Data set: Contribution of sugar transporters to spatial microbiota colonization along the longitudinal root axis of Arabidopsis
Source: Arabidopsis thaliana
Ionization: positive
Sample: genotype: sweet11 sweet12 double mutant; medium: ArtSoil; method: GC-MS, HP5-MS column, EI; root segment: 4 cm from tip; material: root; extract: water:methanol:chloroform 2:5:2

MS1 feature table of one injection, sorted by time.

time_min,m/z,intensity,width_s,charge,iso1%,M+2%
12.18,133.0,1.1e4,2,-,-,-
12.18,363.2,1.0e4,2,1,34,19
12.18,258.1,8.8e3,2,1,23,13
12.18,140.0,5.1e3,2,-,-,-
12.18,245.1,5.0e3,2,-,-,-
12.18,132.0,4.7e3,3,-,-,-
12.18,219.1,4.5e3,2,-,-,-
12.18,221.0,4.3e3,2,-,-,-
12.18,115.0,4.2e3,2,-,-,-
12.18,85.1,3.5e3,2,-,-,-
12.18,113.0,3.2e3,2,-,-,-
12.18,202.1,3.1e3,2,-,-,-
12.18,214.0,2.6e3,2,-,-,-
12.18,172.0,2.0e3,2,-,-,-
12.18,244.0,1.9e3,2,-,-,-
12.18,216.0,1.8e3,2,-,-,-
12.18,99.0,1.7e3,2,-,-,-
12.18,220.1,1.7e3,2,-,-,-
12.18,83.0,1.6e3,3,-,-,-
12.18,273.0,1.3e3,2,-,-,-
12.18,274.1,4.3e3,2,1,30,21
12.18,320.1,4.1e3,2,-,-,-
12.18,112.0,1.9e3,2,-,-,-
12.18,155.0,1.7e3,2,-,-,-
12.18,154.0,1.5e3,2,-,-,-
12.18,141.0,1.3e3,2,-,-,-
12.18,189.0,1.3e3,3,-,-,-
12.19,217.1,6.8e3,2,-,-,-
12.23,267.1,8.0e3,2,1,21,12
12.23,223.1,7.1e3,1,1,18,-
12.23,193.0,4.3e3,2,-,-,-
12.23,282.1,2.5e3,2,-,-,-
12.23,262.1,1.1e4,2,1,27,12
12.25,217.1,4.5e3,2,-,-,-
12.25,129.0,3.6e3,2,-,-,-
12.25,116.0,2.3e3,2,-,-,-
12.25,155.0,1.6e3,2,-,-,-
12.25,204.1,1.7e3,2,-,-,-
12.26,66.9,1.7e3,4,-,-,-
12.27,266.1,1.7e3,2,-,-,-
